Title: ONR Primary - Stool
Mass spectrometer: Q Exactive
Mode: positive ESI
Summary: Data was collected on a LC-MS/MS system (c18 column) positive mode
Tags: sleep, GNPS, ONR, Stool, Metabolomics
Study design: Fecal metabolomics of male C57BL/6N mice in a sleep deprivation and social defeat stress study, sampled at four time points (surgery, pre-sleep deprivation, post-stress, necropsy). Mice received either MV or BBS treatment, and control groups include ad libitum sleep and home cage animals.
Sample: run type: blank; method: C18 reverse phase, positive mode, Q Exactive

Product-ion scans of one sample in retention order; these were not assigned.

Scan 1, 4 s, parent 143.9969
78.997	2
84.960	100
97.008	10
102.013	2
102.970	20
120.024	23
120.981	5
121.966	5
122.019	45

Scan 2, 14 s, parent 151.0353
68.982	5
74.928	8
75.936	19
82.014	8
86.993	11
93.946	8
100.024	53
101.025	5
105.003	25
110.009	10
111.957	4
115.954	17
115.963	3
117.970	4
118.035	16
118.967	14
122.019	5
123.014	5
128.019	100
129.020	9
133.929	2
133.965	19
146.030	16

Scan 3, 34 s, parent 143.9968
78.997	2
84.960	100
97.008	13
102.970	19
120.024	31
120.981	7
121.966	4
122.019	49

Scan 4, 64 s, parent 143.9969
56.965	3
78.997	2
84.960	100
97.008	12
102.970	19
120.024	26
120.981	6
121.966	5
122.019	45

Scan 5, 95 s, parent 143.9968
78.997	2
84.960	100
97.008	13
102.013	2
102.970	18
120.024	26
120.981	6
121.966	5
122.019	52

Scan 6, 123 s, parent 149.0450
59.048	46
65.039	47
65.959	45
89.940	67
102.069	49
116.119	47
121.028	75
121.076	62
121.101	100
122.019	69
130.029	82
149.045	70

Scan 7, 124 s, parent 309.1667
245.070	46
250.773	8
263.080	26
309.166	100

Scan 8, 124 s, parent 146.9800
64.928	24
64.955	2
97.008	4
105.954	9
119.085	9
122.019	15
123.023	9
123.964	100
124.015	33
130.029	13
146.980	3

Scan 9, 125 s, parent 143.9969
60.958	7
62.929	13
70.013	6
78.997	4
79.018	20
84.960	44
88.023	10
97.008	15
102.970	10
103.956	8
120.024	26
120.981	4
121.966	73
122.019	100

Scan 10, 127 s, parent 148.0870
64.928	6
70.053	2
105.034	29
107.060	3
123.965	34
124.015	12
130.029	21
148.087	100

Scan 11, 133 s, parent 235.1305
96.049	5
112.054	6
193.930	7
213.012	6
235.131	100

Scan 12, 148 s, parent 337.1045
57.050	4
87.035	6
259.328	6
299.062	10
315.815	7
337.108	100

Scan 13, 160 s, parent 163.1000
55.935	4
71.930	5
72.937	31
90.948	18
105.034	17
113.964	100
122.071	9
131.974	56
133.954	3
154.990	5
163.098	36

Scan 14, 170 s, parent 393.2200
56.975	4
58.996	4
127.087	6
167.900	5
251.741	5
307.138	6
309.150	29
311.168	23
327.160	8
329.177	100
330.180	7
347.189	33
352.192	6

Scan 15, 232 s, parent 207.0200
115.964	100
116.972	5
133.975	30
156.991	5
165.114	4
165.991	7
184.001	11

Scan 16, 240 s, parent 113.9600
71.029	13
72.937	100
90.948	54
91.057	19
96.081	16

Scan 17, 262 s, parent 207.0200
115.964	100
116.972	6
133.975	33
156.991	6
165.114	7
165.991	7
184.001	10

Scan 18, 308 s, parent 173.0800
59.050	6
132.081	5
137.995	5
146.071	5
165.892	4
173.080	100

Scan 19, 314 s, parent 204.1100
72.938	5
83.060	3
91.911	5
103.081	4
113.964	100
122.071	8
131.974	32
135.092	4
154.991	5
162.103	19
163.087	5
163.098	27
177.102	4
186.104	5
187.098	28
204.114	63

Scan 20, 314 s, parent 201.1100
67.017	44
101.060	40
115.964	52
117.959	100
160.087	59
174.074	39
174.104	54
178.004	61

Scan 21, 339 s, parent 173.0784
59.050	1
66.041	1
132.081	2
173.079	100

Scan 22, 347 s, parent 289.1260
87.978	5
90.977	11
137.828	4
267.059	21
289.125	100

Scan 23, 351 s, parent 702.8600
90.977	53
158.964	58
226.952	100
294.938	4
362.926	11

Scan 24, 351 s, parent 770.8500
90.977	41
158.964	52
226.952	100
294.939	3
362.926	14
430.915	3

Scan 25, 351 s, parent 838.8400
90.977	47
91.910	4
91.914	3
144.094	3
158.964	71
226.952	100
294.937	5
362.928	21
430.914	13
560.100	3
757.382	3

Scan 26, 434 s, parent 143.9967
71.952	2
78.997	3
84.960	100
97.008	11
102.948	2
102.970	21
120.024	26
120.981	6
121.966	4
122.019	46

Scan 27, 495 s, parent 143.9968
56.965	2
78.997	3
84.960	100
97.008	11
102.013	2
102.970	20
120.024	25
120.981	6
121.966	2
122.019	49

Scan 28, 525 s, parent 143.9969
56.965	3
78.997	3
84.960	100
97.008	13
102.970	20
120.024	28
120.981	7
121.966	4
122.019	51

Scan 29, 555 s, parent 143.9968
56.965	2
71.952	2
78.997	2
84.960	100
97.008	12
102.970	19
120.024	30
120.981	7
121.966	3
122.019	53

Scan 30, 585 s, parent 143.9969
56.965	3
71.952	2
78.997	4
84.960	100
97.008	17
102.013	3
102.970	19
120.024	34
120.981	7
121.966	4
122.019	59

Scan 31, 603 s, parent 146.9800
64.928	21
64.955	4
73.019	2
85.069	2
97.008	4
105.070	2
105.954	5
119.086	11
122.019	12
123.023	6
123.965	100
124.015	46
128.952	3
130.029	11
142.026	6

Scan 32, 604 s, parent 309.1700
50.969	4
227.060	10
245.069	33
263.081	10
283.175	6
309.167	100

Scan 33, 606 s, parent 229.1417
63.958	5
109.101	11
129.119	6
148.070	6
186.820	7
229.141	100

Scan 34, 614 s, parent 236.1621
57.070	6
135.081	6
172.989	9
236.161	100

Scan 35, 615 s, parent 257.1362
138.059	8
140.068	79
140.078	11
141.180	7
159.149	7
210.765	7
257.136	100

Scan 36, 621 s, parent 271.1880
52.012	3
79.112	3
81.071	3
84.960	4
113.128	3
141.954	3
142.840	3
190.098	4
192.910	4
213.132	3
248.901	5
254.248	22
271.188	100

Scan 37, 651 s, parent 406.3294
51.145	6
59.095	5
62.440	6
78.500	6
117.792	7
139.775	8
141.607	6
260.391	8
360.324	94
361.327	14
406.329	100

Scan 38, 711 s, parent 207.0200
115.964	100
116.972	4
133.975	31
156.990	6
165.114	4
165.991	6
184.002	11

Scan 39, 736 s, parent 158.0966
57.070	5
76.933	3
102.091	26
117.959	5
135.969	3
158.096	100

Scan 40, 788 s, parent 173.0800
59.049	8
69.948	6
132.082	7
173.081	100
